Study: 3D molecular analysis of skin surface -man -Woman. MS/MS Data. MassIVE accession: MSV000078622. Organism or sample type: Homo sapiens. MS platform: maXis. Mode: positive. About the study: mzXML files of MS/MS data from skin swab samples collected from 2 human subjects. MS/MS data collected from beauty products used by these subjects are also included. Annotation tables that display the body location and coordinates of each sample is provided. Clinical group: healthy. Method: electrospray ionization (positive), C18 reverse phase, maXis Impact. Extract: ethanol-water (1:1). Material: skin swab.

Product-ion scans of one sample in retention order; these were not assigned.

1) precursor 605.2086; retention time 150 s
#m/z (Th)	Int.
137.0581	34.3
182.0591	32.8
205.0448	32.1
252.1194	28.4
308.1733	33.6
312.8829	38.8
320.1228	30.6
339.1325	29.9
341.9897	36.6
397.1994	29.1
403.0909	37.3
413.0766	29.9
425.1599	46.3
431.2049	36.6
450.2122	32.1
483.1199	32.1
510.6063	40.3
527.2108	30.6
554.6363	30.6
560.6608	29.1
569.0511	30.6
579.1405	27.6
586.1199	41.0
595.2805	50.7
603.2747	37.3
603.3187	38.1
603.4765	42.5
605.2152	100.0

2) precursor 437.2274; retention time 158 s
#m/z (Th)	Int.
114.0907	18.0
171.0785	15.9
191.1956	13.5
215.0345	14.1
218.1036	13.8
225.1096	12.9
233.0853	13.2
241.1071	17.4
253.0935	13.2
263.0934	12.6
270.0561	14.1
283.2789	11.7
296.0297	11.4
299.1399	12.9
305.0823	12.0
309.0668	17.1
325.0157	10.8
340.0750	9.6
347.0722	12.9
377.3264	9.6
391.1229	14.7
399.1411	10.8
399.2524	9.9
405.1791	12.9
417.1188	11.1
426.6794	11.1
434.2019	10.2
437.2323	100.0

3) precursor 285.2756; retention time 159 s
#m/z (Th)	Int.
109.1024	19.6
115.0748	19.6
120.9086	23.9
121.0596	24.5
149.1316	21.7
195.0839	19.6
195.1701	21.7
196.0837	26.1
201.1141	24.5
203.9376	29.9
207.1015	21.2
212.0798	23.9
213.0023	30.4
213.9910	20.7
219.0126	20.1
219.0774	29.9
225.2259	27.2
226.1239	21.7
227.0634	32.1
243.1391	24.5
247.2454	45.1
265.1567	23.4
265.2507	21.2
266.0680	27.7
272.7148	25.0
278.0878	29.3
283.1513	100.0
285.2739	65.2

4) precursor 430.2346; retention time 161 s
#m/z (Th)	Int.
102.0912	57.3
115.0513	68.0
124.9929	58.7
139.9927	58.7
159.0635	53.4
167.0729	65.4
181.0427	54.7
184.1891	65.4
197.0847	60.0
201.0915	58.7
207.1072	60.0
208.1452	53.4
217.1113	100.0
219.0921	62.7
226.1055	56.0
229.1312	58.7
233.1180	66.7
242.1433	80.0
251.1267	65.4
258.8786	81.4
267.1566	60.0
271.1133	66.7
298.1459	85.4
370.0594	72.0
394.1551	56.0
410.2096	72.0
427.5141	61.4
428.2004	98.7

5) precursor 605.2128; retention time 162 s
#m/z (Th)	Int.
141.1039	11.1
174.0796	10.4
177.0565	9.9
183.0646	9.9
192.1102	11.4
219.0892	9.9
267.1306	11.1
285.1206	9.9
290.1969	10.9
309.1486	11.9
327.2185	10.1
353.1527	11.4
371.1168	9.9
373.1553	13.4
374.0900	10.1
385.1518	12.6
443.1630	11.1
463.1484	11.1
485.0330	9.9
507.1986	12.6
508.1178	12.4
513.1592	12.9
548.2665	12.1
578.8960	11.4
602.2191	9.9
603.2842	12.4
603.5286	13.6
605.2219	100.0

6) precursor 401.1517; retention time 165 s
#m/z (Th)	Int.
98.9805	57.1
113.0748	69.2
115.0577	58.3
116.0760	42.8
123.0471	56.1
144.0957	63.7
169.1370	42.8
197.0456	50.5
209.1167	42.8
224.9781	52.7
262.0613	57.1
275.9085	51.7
291.1027	57.1
293.0616	47.2
311.1075	59.3
320.0952	52.7
337.8947	53.9
341.1656	49.4
345.1358	54.9
357.1128	50.5
360.6528	57.1
370.1206	54.9
381.0618	46.1
383.1430	43.9
399.1628	70.3
399.1965	100.0
399.3039	52.7
401.1571	68.1

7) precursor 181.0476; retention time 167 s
#m/z (Th)	Int.
107.0563	20.6
122.0536	19.0
123.0714	20.6
123.1156	20.6
136.0743	16.3
141.9641	15.5
154.0662	14.7
161.0020	10.3
181.0502	100.0

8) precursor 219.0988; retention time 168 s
#m/z (Th)	Int.
116.0546	12.9
122.0338	17.6
123.0515	22.7
130.0694	5.6
141.0732	35.2
144.0528	17.6
158.0762	13.7
159.0410	16.3
160.0414	19.7
169.0620	12.0
174.0665	13.3
175.0761	16.7
176.9348	21.9
178.0987	16.3
189.0853	14.6
189.1100	21.5
198.9750	13.3
201.0916	13.7
201.1141	10.3
217.1079	37.3
219.1016	100.0

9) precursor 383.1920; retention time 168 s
#m/z (Th)	Int.
106.0538	39.8
153.0946	46.0
158.9983	37.2
174.1400	44.2
191.1212	39.8
200.0319	35.4
205.0874	46.9
210.1598	39.8
219.1069	43.4
225.1483	39.8
238.0423	50.4
245.1159	44.2
252.9922	38.1
267.1303	41.6
267.1534	38.1
268.1137	34.5
269.1053	45.1
277.0004	43.4
293.1912	42.5
297.0851	37.2
299.0160	40.7
306.0215	48.7
332.0891	46.9
347.1797	39.8
353.8973	36.3
364.0850	51.3
364.3888	36.3
381.1859	100.0

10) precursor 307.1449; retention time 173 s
#m/z (Th)	Int.
101.0604	75.0
105.0725	100.0
108.0325	87.5
111.0420	62.5
120.0525	50.0
128.0618	57.8
151.0089	60.9
154.0565	71.8
163.9802	50.0
173.0782	57.8
181.0494	62.5
192.0744	82.8
201.0042	78.1
212.1031	59.4
233.0489	56.2
239.0383	54.7
249.1111	68.8
250.1516	78.1
251.0337	60.9
251.1188	70.3
261.0638	73.4
267.0755	68.8
267.1503	59.4
272.8102	51.5
272.8760	67.2
288.0788	75.0
302.1904	56.2
305.1207	57.8

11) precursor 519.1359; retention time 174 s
#m/z (Th)	Int.
110.0753	56.6
119.0537	65.2
123.0428	81.1
127.0348	63.8
181.0472	73.9
185.0627	79.7
237.0549	60.9
239.0568	76.8
255.0540	65.2
267.9478	78.3
275.1127	60.9
277.1100	60.9
302.0694	78.3
325.1055	72.5
336.3057	84.1
353.1605	68.1
358.0954	62.3
381.1127	76.8
381.1826	71.0
425.4925	65.2
441.1882	60.9
447.0595	71.0
451.4842	92.8
480.4948	78.3
499.0128	69.6
503.7942	71.0
509.4604	100.0
517.1475	85.6

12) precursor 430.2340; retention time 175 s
#m/z (Th)	Int.
98.9727	53.3
99.0445	61.9
115.0429	55.4
123.0472	46.7
137.0605	47.8
152.1457	55.4
159.0654	81.5
176.0915	84.8
185.1385	51.1
189.1265	56.5
216.1254	89.1
217.1203	46.7
231.1662	52.2
237.0089	48.9
250.0950	52.2
270.1478	57.6
276.0707	47.8
321.0350	46.7
355.0891	50.0
367.1179	43.5
367.2133	50.0
379.1146	50.0
380.1033	50.0
385.0739	42.4
387.1229	46.7
397.1400	44.6
413.2344	44.6
428.2411	100.0

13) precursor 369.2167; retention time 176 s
#m/z (Th)	Int.
101.0624	19.7
113.0643	21.5
123.0384	17.5
151.1116	22.9
156.0736	14.8
174.1716	17.5
191.1049	17.9
209.1544	17.9
217.0910	17.0
222.9799	22.4
236.1396	16.1
237.1529	17.9
242.0537	32.3
254.0475	18.4
256.0720	21.5
263.1613	19.7
271.1005	14.8
291.1097	17.9
308.9389	18.8
308.9809	17.9
313.0660	17.0
318.0895	15.7
337.1712	19.7
353.1455	20.6
364.0701	17.5
367.1711	70.4
367.2090	100.0
367.2575	19.3

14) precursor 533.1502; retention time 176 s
#m/z (Th)	Int.
109.0983	71.4
116.0740	71.4
135.1197	76.2
145.0578	84.1
175.0552	73.0
175.1605	84.1
181.0831	69.8
188.0443	63.5
211.1670	93.6
212.9793	77.8
220.0625	65.1
222.1605	63.5
247.9752	69.8
267.1464	76.2
291.1641	69.8
292.1700	68.2
310.0662	69.8
312.0985	68.2
367.1141	66.7
368.2245	66.7
374.2216	74.6
385.0700	68.2
418.0909	100.0
467.1532	74.6
491.1665	69.8
499.1684	73.0
521.5421	85.7
530.2310	66.7

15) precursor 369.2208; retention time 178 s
#m/z (Th)	Int.
94.8782	20.5
133.1009	27.8
165.0931	22.2
172.0247	22.2
189.0992	20.5
202.1230	25.6
210.1600	25.6
230.7700	25.6
239.1244	27.8
247.0297	19.3
251.1034	29.0
269.1413	26.1
275.0731	21.0
278.1478	21.6
311.1439	31.8
318.0504	27.3
325.0624	21.0
329.0320	19.9
341.2468	25.6
342.6857	27.8
348.6758	41.5
351.2164	25.0
355.0591	23.3
359.2034	26.1
367.0759	20.5
367.1217	26.7
367.2067	100.0
369.2256	94.3

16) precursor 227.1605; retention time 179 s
#m/z (Th)	Int.
96.0370	29.4
97.1048	30.2
109.0992	31.6
118.9387	34.6
123.0899	47.8
124.1179	33.1
127.1122	100.0
141.0899	30.2
148.1128	28.7
149.1345	33.8
151.0725	36.8
151.1138	84.6
152.1187	27.2
166.0944	39.7
166.9856	41.2
167.1399	50.0
169.0880	31.6
169.1196	31.6
173.1384	27.2
179.0003	28.7
187.0088	39.0
207.1074	45.6
207.1378	61.8
209.1529	89.0
209.1860	31.6
210.1596	36.0
211.1478	44.1
227.1644	94.1

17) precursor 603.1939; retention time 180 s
#m/z (Th)	Int.
100.0188	66.7
107.0152	69.4
132.0835	100.0
140.1106	76.4
164.8222	62.5
167.0653	69.4
205.0851	73.6
209.0910	76.4
220.0300	69.4
263.1193	68.0
265.1083	84.7
267.0917	63.9
267.1272	69.4
267.1403	62.5
267.1531	98.6
321.1170	62.5
339.1839	63.9
340.1668	62.5
365.1949	66.7
372.1183	61.1
385.2340	69.4
393.9026	66.7
399.1850	61.1
401.1595	72.2
405.1553	69.4
407.0963	63.9
485.1254	75.0
600.1995	72.2

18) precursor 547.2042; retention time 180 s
#m/z (Th)	Int.
75.9962	9.9
116.0311	9.7
116.9611	13.8
147.0829	14.4
167.0730	10.4
208.9990	14.4
210.7865	20.4
226.1140	9.7
228.9145	10.7
246.0704	9.4
267.1545	28.5
285.1310	23.8
287.0833	9.7
289.0998	12.5
291.1233	10.2
301.1086	11.2
320.1193	10.4
371.1439	11.0
465.6661	11.7
472.9605	11.7
480.1328	9.7
503.1109	9.7
521.0059	13.0
526.9899	19.1
545.1537	10.7
545.2060	12.0
545.2516	12.5
547.2104	100.0

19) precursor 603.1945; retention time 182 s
#m/z (Th)	Int.
109.0276	8.8
129.1021	9.1
136.0814	8.4
142.0891	9.9
181.0523	12.1
184.0812	12.6
205.0885	12.1
210.0561	8.6
219.1718	9.5
235.1010	9.9
238.1622	9.7
243.0610	10.3
261.0414	8.4
267.1554	14.8
269.0434	10.7
276.0542	10.5
277.0470	8.4
309.1752	8.9
323.2710	9.1
326.0786	8.9
341.1585	13.6
357.0568	9.9
391.2923	11.3
400.1677	8.4
499.0572	12.1
552.1646	11.5
560.7128	9.1
603.2032	100.0

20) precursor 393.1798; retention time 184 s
#m/z (Th)	Int.
111.0839	80.3
148.1832	78.7
167.0712	90.1
179.0641	54.1
215.0753	80.3
221.0524	72.1
260.1514	64.0
263.1063	72.1
265.0887	73.8
268.0552	96.7
268.1073	68.9
295.2256	73.8
309.1277	70.5
310.1116	72.1
327.1328	73.8
328.1120	96.7
341.2209	67.2
343.2051	62.3
345.1914	65.6
347.2094	78.7
348.1735	81.9
362.2193	100.0
377.2877	67.2
378.3553	90.1
389.1536	59.0
391.1760	83.6
391.2015	60.7
391.2567	67.2

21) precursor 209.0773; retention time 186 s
#m/z (Th)	Int.
91.0555	22.1
103.0546	13.6
106.0395	15.8
107.8588	14.5
109.0047	12.9
117.0364	15.1
119.0493	11.4
121.0640	15.5
130.0398	14.2
131.0517	12.9
133.0296	15.5
135.0410	11.4
148.0159	10.7
148.0527	16.1
149.0616	13.9
149.9688	14.8
153.0552	13.2
153.0896	15.5
157.0621	11.0
163.0741	15.8
166.0610	12.9
169.1888	14.8
177.0513	15.5
178.0616	15.1
191.0739	32.2
191.1074	16.1
194.0513	14.5
209.0807	100.0

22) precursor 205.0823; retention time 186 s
#m/z (Th)	Int.
102.0450	23.3
115.0548	30.6
127.0508	13.2
145.0649	17.3
147.1238	16.9
155.0658	17.8
163.9419	27.9
171.0967	9.1
173.0616	100.0
174.0586	17.8
186.9542	18.3
187.0685	10.5
188.0824	22.4
190.0646	31.5
191.0745	20.5
205.0837	47.9

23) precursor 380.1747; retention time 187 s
#m/z (Th)	Int.
91.9280	10.6
133.0801	12.9
150.0663	33.3
151.0357	11.1
162.0288	10.3
171.0937	12.4
179.0161	10.8
195.0895	10.1
200.9843	9.3
205.1159	12.9
214.0434	10.3
223.1402	9.8
233.0518	13.7
235.0581	12.9
248.1400	100.0
249.1429	39.9
251.0398	13.4
254.9299	11.3
270.1018	10.6
292.0916	11.3
294.3372	10.8
311.3745	12.1
323.1515	13.1
331.1722	9.5
334.1012	15.7
359.0749	12.1
360.1580	10.1
362.2116	10.3

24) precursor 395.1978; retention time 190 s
#m/z (Th)	Int.
87.9760	9.4
99.1172	10.0
107.0481	11.3
112.0339	9.8
123.0449	11.1
151.0430	9.4
159.9231	12.3
165.1033	10.9
166.0994	9.6
168.0234	9.2
175.1868	11.5
178.0616	10.0
196.1054	9.2
201.1593	12.1
207.0958	9.2
211.0915	8.8
221.1346	11.7
225.0617	11.7
240.0638	10.7
243.1570	14.2
263.1514	8.8
284.9627	11.3
293.1265	10.5
299.2053	8.8
303.1077	9.2
305.1413	13.0
337.9863	11.7
395.2021	100.0

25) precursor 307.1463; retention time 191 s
#m/z (Th)	Int.
99.9551	47.1
137.0581	63.2
145.8570	47.1
156.9549	42.5
175.1526	55.2
177.9927	54.0
181.0509	54.0
187.1122	51.7
188.1317	41.4
195.1425	60.9
201.0099	47.1
205.0790	46.0
219.0187	48.3
229.1434	39.1
230.8970	35.6
241.1227	46.0
249.1109	40.2
259.0998	57.5
260.3185	56.3
266.2339	47.1
283.0547	55.2
289.0118	46.0
289.1404	100.0
290.1361	34.5
290.1734	49.4
291.0872	57.5
292.1973	55.2
305.1533	93.1

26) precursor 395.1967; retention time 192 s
#m/z (Th)	Int.
107.0481	65.9
139.1183	47.6
145.0482	46.3
151.0382	58.5
151.0774	68.3
173.0756	53.7
213.1652	45.1
261.1186	58.5
262.1293	65.9
265.1440	53.7
283.1920	47.6
301.1294	68.3
314.0844	85.4
316.1758	46.3
322.0128	51.2
324.0335	51.2
328.1518	51.2
336.0941	57.3
337.0652	45.1
338.2390	47.6
339.1216	54.9
341.2505	50.0
348.1187	59.8
363.1100	67.1
379.1417	68.3
383.0888	54.9
393.1883	100.0
393.2086	52.4

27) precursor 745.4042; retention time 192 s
#m/z (Th)	Int.
195.0341	37.0
207.0930	34.4
234.0769	33.6
244.1232	44.5
245.0694	40.3
251.0526	45.4
271.0677	33.6
301.0568	34.4
324.1016	39.5
326.1074	47.9
328.1950	42.8
331.0167	39.5
335.1353	34.4
336.1853	36.1
339.0923	34.4
341.2064	48.7
367.2133	36.1
400.2473	37.8
415.1420	44.5
429.1496	100.0
435.2311	33.6
446.1511	37.0
470.0912	33.6
501.1979	49.6
543.5522	39.5
657.7082	36.1
715.8016	38.6
745.4041	55.5

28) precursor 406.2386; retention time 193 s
#m/z (Th)	Int.
120.0808	48.2
155.1024	63.5
164.1866	47.1
164.9781	51.8
172.1134	57.7
179.0721	52.9
207.0529	60.0
209.1572	51.8
235.0094	77.6
243.1509	56.5
249.1894	50.6
254.1458	48.2
265.1730	57.7
330.1555	51.8
347.2240	62.4
360.1581	48.2
373.1170	49.4
387.1424	82.4
389.2283	50.6
390.1750	61.2
395.2241	100.0
396.2164	65.9
396.7276	62.4
397.1597	62.4
403.7356	55.3
403.7654	63.5
404.2261	51.8
404.2363	48.2

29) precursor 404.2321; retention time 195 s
#m/z (Th)	Int.
91.0562	38.6
139.0408	51.3
170.0596	39.5
181.1231	42.8
188.1042	41.2
210.1166	45.4
219.1393	38.6
221.1353	42.0
235.1016	40.3
254.1393	41.2
262.1323	42.8
265.0433	49.6
265.1632	42.0
266.0713	55.5
280.1059	48.7
299.0745	47.1
325.0551	42.8
351.1959	85.7
368.2204	40.3
370.1629	45.4
375.0914	42.8
384.7340	39.5
386.1874	51.3
387.1696	39.5
388.1531	43.7
392.7420	39.5
395.2266	100.0
395.7300	42.0

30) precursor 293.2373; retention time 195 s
#m/z (Th)	Int.
88.9324	76.4
102.0952	73.5
115.0428	66.1
121.1013	61.8
127.0773	60.3
132.1017	67.6
135.0826	79.4
142.1223	64.7
144.0695	100.0
146.0036	70.6
160.1374	77.9
161.1353	77.9
169.0594	58.8
179.0638	61.8
188.0415	82.4
195.1423	58.8
197.1127	64.7
209.0823	67.6
209.1168	67.6
229.1523	72.0
237.2263	86.7
241.1936	61.8
255.1492	94.1
259.0932	63.2
267.1696	77.9
273.2125	79.4
291.1537	98.5
291.2181	64.7

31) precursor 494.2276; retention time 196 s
#m/z (Th)	Int.
107.0522	35.2
120.0961	43.8
133.0584	44.8
134.0692	39.0
140.0517	44.8
151.0749	42.8
161.0652	36.2
167.9384	42.8
191.0856	39.0
223.0393	47.6
229.0892	36.2
267.1340	43.8
297.1462	100.0
315.1575	77.1
321.0564	43.8
321.1241	40.0
336.2692	43.8
341.0814	45.7
361.1824	36.2
369.1339	41.9
375.1418	37.1
388.0867	46.7
404.1184	37.1
421.1196	41.9
435.3597	51.4
457.1681	45.7
463.6799	43.8
492.1902	49.5

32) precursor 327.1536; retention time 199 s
#m/z (Th)	Int.
88.1011	47.2
95.0896	36.1
123.0780	41.7
131.1086	37.0
135.0826	87.1
141.0709	46.3
151.0724	38.0
160.0540	41.7
167.1449	38.0
182.0483	35.2
209.1542	40.7
253.1061	36.1
265.1373	39.8
266.2142	40.7
268.2604	38.9
275.0135	45.4
280.1458	42.6
280.1825	53.7
285.2749	100.0
286.2779	76.9
291.0246	38.9
295.0717	35.2
295.1504	38.0
296.1358	41.7
300.0975	50.9
301.0221	42.6
307.1888	43.5
325.1977	84.3

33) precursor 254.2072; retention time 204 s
#m/z (Th)	Int.
99.1133	7.9
102.0450	26.0
123.0803	34.5
133.0526	27.9
159.1113	30.3
166.0585	24.2
169.0595	32.1
179.1177	29.7
187.1067	26.0
189.0717	19.4
193.1681	27.9
194.1041	21.8
195.0952	26.7
201.0578	20.6
218.0684	29.7
221.1176	21.8
225.2141	23.6
226.0002	9.7
234.9301	11.5
235.1650	15.8
237.0364	21.2
237.2172	23.0
241.0794	29.7
247.1016	9.1
252.0941	30.9
252.1698	45.5
254.2090	100.0

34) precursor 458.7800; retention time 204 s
#m/z (Th)	Int.
124.0603	34.5
133.0825	40.3
155.1005	57.2
195.0840	44.5
219.0451	35.3
243.1540	47.9
254.1426	47.9
265.1730	35.3
270.0856	45.4
276.1467	47.9
280.0727	36.1
288.1463	35.3
295.6875	37.8
303.1251	45.4
311.0937	36.1
334.0758	51.3
338.1437	39.5
340.1241	37.0
340.2218	40.3
341.2393	35.3
342.1921	37.8
360.2223	50.4
417.1595	47.9
441.1796	43.7
450.2727	46.2
454.9199	35.3
457.2068	100.0
457.2585	35.3

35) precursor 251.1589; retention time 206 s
#m/z (Th)	Int.
78.0728	15.5
117.0924	17.1
121.0838	19.2
140.9008	14.5
147.1166	13.5
155.1129	36.3
158.9833	23.8
170.0130	21.8
173.1331	21.8
174.1243	17.1
177.0302	16.1
186.1308	15.5
189.0717	31.1
195.1202	24.4
199.0762	5.7
205.0590	27.5
207.1503	27.5
212.0915	25.9
213.1274	15.5
214.1163	22.3
218.8419	6.7
221.0495	22.8
233.1400	25.4
237.0487	21.8
249.1077	18.7
249.1391	14.5
251.1620	100.0

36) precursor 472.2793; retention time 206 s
#m/z (Th)	Int.
117.0881	42.2
136.1208	46.8
177.0487	37.6
178.1201	47.7
185.1086	49.5
192.0661	37.6
199.1211	49.5
209.0766	40.4
221.1374	100.0
227.1655	41.3
231.0996	46.8
235.1101	42.2
243.1106	46.8
243.1416	46.8
265.1666	95.4
309.1942	50.4
313.1399	45.9
329.0680	46.8
329.1041	43.1
331.1180	41.3
439.2131	41.3
450.2762	54.2
453.2364	54.2
469.2777	62.4
469.3766	41.3
470.2455	46.8
470.2556	54.2
472.2758	54.2

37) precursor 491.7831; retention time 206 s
#m/z (Th)	Int.
125.0953	27.4
133.0687	25.1
133.0889	42.4
177.1156	26.2
192.0744	26.2
211.0870	29.6
218.0978	27.4
243.1504	39.7
265.1277	27.4
298.1595	25.7
320.0943	26.8
321.1241	25.7
335.1133	31.8
353.2090	26.2
370.1975	26.2
410.1857	33.5
439.2048	25.7
457.2616	30.7
472.2876	29.6
477.2851	30.2
480.6648	29.6
481.7954	44.7
483.2745	100.0
484.2835	38.0
484.7615	25.7
489.3084	41.3
489.4127	32.4
489.8057	51.4

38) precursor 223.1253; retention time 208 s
#m/z (Th)	Int.
116.0653	73.9
117.0687	65.2
135.0780	84.8
147.0756	69.5
150.0493	45.7
159.9709	78.3
182.9596	97.8
183.0619	87.0
191.1075	84.8
195.0729	100.0
205.1273	60.9
207.0614	71.7
207.0958	100.0
221.0932	95.7

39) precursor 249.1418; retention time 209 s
#m/z (Th)	Int.
106.0661	33.3
135.0039	49.2
159.0760	69.8
163.0639	57.1
173.1277	82.5
184.1053	49.2
190.0552	53.9
191.0689	44.4
205.0303	92.0
210.0501	55.5
224.0894	100.0
229.9783	27.0
231.1417	50.8
234.1832	74.6
247.0918	74.6
247.1215	68.2
247.1639	61.9

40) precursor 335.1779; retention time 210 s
#m/z (Th)	Int.
129.0206	86.1
130.0647	61.5
133.0847	60.0
137.0600	78.4
150.0613	53.8
163.0740	87.7
177.0924	83.1
181.0488	55.4
195.0783	55.4
197.0232	67.7
201.0971	61.5
207.0985	52.3
233.1519	55.4
240.2302	64.6
256.1640	44.6
262.2127	100.0
270.1900	44.6
275.0562	64.6
281.1725	49.2
288.0919	66.1
293.2796	58.4
295.2357	47.7
297.1639	56.9
297.2908	43.1
313.1078	58.4
315.1076	46.2
319.1547	61.5
333.1678	63.1

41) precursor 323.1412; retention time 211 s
#m/z (Th)	Int.
128.9867	30.8
181.0508	72.7
182.0536	35.9
192.1763	29.1
207.1072	35.1
215.1949	31.6
216.9295	40.2
219.1039	35.9
266.1427	37.6
267.0850	35.1
267.1956	24.8
268.0094	23.9
277.0898	36.8
281.1359	25.6
282.1144	40.2
283.2587	27.3
285.0971	33.3
285.2751	100.0
286.2036	39.3
287.1639	10.3
290.1494	25.6
297.0234	38.5
298.0772	43.6
307.3073	35.9
308.1277	23.9
321.0276	18.8
321.1274	34.2
321.1702	61.5

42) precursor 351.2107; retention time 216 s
#m/z (Th)	Int.
147.9845	20.6
151.1067	26.9
172.0873	18.1
174.8130	31.9
186.9271	26.9
187.1149	24.4
192.1158	18.8
200.8603	23.1
218.1683	28.8
221.1531	21.3
237.0701	33.1
240.9991	20.0
249.0606	20.0
252.1036	16.9
257.0569	30.0
293.1811	24.4
318.1746	22.5
324.2878	31.9
327.1575	20.6
331.2629	35.0
333.1235	25.6
333.2180	21.9
335.1169	23.1
335.1570	43.8
349.1181	19.4
349.1520	35.6
349.1999	87.5
351.2130	100.0

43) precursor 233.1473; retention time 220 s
#m/z (Th)	Int.
109.1025	29.3
147.0443	79.3
151.1508	69.0
155.1105	89.6
156.0537	67.3
173.0756	53.4
174.9894	41.4
177.0090	89.6
192.9636	86.2
213.1652	63.8
214.1571	100.0
216.1566	77.6
217.0793	25.9
217.1320	91.4
231.0573	56.9
231.1224	96.6
231.1775	81.1

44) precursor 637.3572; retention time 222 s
#m/z (Th)	Int.
159.1139	49.0
163.0715	47.9
205.0534	45.8
208.0679	45.8
211.0813	51.0
223.1024	46.9
232.1294	57.3
253.0937	45.8
273.0733	51.0
317.7028	58.3
320.1834	56.3
369.1875	52.1
386.2190	47.9
413.2506	47.9
418.1479	58.3
508.3112	49.0
525.6677	45.8
538.8301	52.1
540.3047	50.0
550.6366	45.8
565.1795	57.3
567.5807	52.1
595.2903	61.4
634.3259	49.0
634.3660	61.4
634.8931	100.0
635.3768	96.9
635.4202	71.9

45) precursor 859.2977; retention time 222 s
#m/z (Th)	Int.
97.0695	10.3
163.0819	11.5
167.0730	21.7
205.8920	12.4
279.0812	11.2
281.1162	12.2
310.0277	13.4
345.0992	12.9
381.0350	11.0
396.2562	12.2
416.1238	10.5
428.3131	11.7
439.1924	10.7
441.1500	100.0
441.2889	11.2
442.1531	22.0
454.1436	10.7
519.1906	11.2
524.3089	10.5
539.7082	11.0
576.2565	10.5
601.3262	11.5
642.3857	11.9
650.2122	10.5
748.4463	10.7
750.8709	13.1
855.7235	14.3
856.4572	25.0

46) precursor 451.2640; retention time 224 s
#m/z (Th)	Int.
133.0848	19.7
155.0981	22.9
165.0931	11.6
166.0867	11.6
177.1066	15.9
188.1016	13.5
199.1183	11.4
221.1408	12.2
223.0928	10.7
239.1552	11.4
243.1664	14.2
249.1485	10.5
279.8433	12.9
296.1873	11.4
319.1515	10.9
327.1287	10.7
336.2217	13.1
351.2035	10.9
393.2077	10.5
408.1730	11.4
413.2394	11.4
440.2480	10.7
440.2773	13.8
443.9553	10.7
447.2512	22.7
449.2125	19.4
449.2509	52.8
451.2639	100.0

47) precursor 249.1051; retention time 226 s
#m/z (Th)	Int.
115.9582	18.2
136.0396	28.4
163.1124	20.9
169.1190	20.3
180.0535	27.7
187.1203	27.0
202.7884	6.8
205.7977	25.0
209.0824	23.6
212.1118	36.5
219.0599	24.3
233.0823	14.9
233.9003	24.3
235.9653	35.1
236.1151	34.4
237.0089	15.5
247.0985	30.4
247.1340	33.1
247.1642	11.5
249.1069	100.0

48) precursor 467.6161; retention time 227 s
#m/z (Th)	Int.
133.0848	53.5
135.1058	47.1
143.1109	33.5
150.0737	30.6
177.1100	30.0
188.0989	31.8
199.1239	30.0
221.1413	74.1
235.1528	34.7
243.1602	34.1
254.1458	28.2
255.1493	28.8
274.1661	32.9
301.8514	37.7
309.0822	29.4
323.1469	28.8
331.1651	28.8
345.8685	28.2
391.1426	29.4
393.1485	37.7
408.1971	30.0
417.2855	31.8
451.1121	28.2
458.1046	38.2
461.9377	30.6
465.1970	34.7
465.2507	100.0
465.2801	44.1

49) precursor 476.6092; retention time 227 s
#m/z (Th)	Int.
102.0671	43.4
113.0600	24.1
123.0494	24.5
124.0802	23.1
129.1044	26.9
133.0858	86.3
143.0729	22.6
146.0950	26.4
147.0228	24.5
168.1086	31.1
173.0585	24.5
177.1135	50.5
188.1032	30.7
205.0875	26.0
212.1378	22.6
221.1389	100.0
231.0149	26.4
234.1438	23.6
243.1516	25.0
245.1120	25.5
254.1419	29.2
265.1601	30.2
287.1816	22.6
309.1875	25.0
427.1236	25.0
458.1429	22.6
472.3417	24.5
474.9511	22.6

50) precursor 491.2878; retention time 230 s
#m/z (Th)	Int.
102.0671	31.8
124.0780	38.4
133.0910	70.8
155.0999	64.9
157.0422	35.8
165.0880	30.5
177.0857	29.8
177.1127	88.1
199.1295	42.4
221.1362	100.0
229.0771	30.5
231.0814	33.8
235.7880	43.7
243.1498	72.2
254.0632	31.8
265.1622	32.4
269.1413	37.1
274.7430	31.8
280.1710	36.4
321.1597	48.3
323.8615	37.1
342.1774	38.4
357.1732	31.1
372.2564	33.8
391.1701	33.1
417.2164	31.8
428.1400	32.4
435.3056	35.8

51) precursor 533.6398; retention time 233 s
#m/z (Th)	Int.
102.0685	38.1
133.0864	40.4
155.0988	40.8
177.1122	26.6
199.1272	79.8
206.7694	25.2
212.1334	24.8
221.1338	100.0
243.1530	72.0
246.1577	26.6
263.1256	25.7
265.1653	28.4
266.1817	28.0
274.1825	25.7
287.1775	49.5
307.8484	29.3
330.9549	25.7
352.2110	24.8
375.2205	26.1
397.2429	36.2
441.2657	45.9
507.2860	27.1
509.8239	24.8
519.3157	26.6
519.7708	28.0
531.1946	32.6
532.0079	28.0
533.6430	47.2
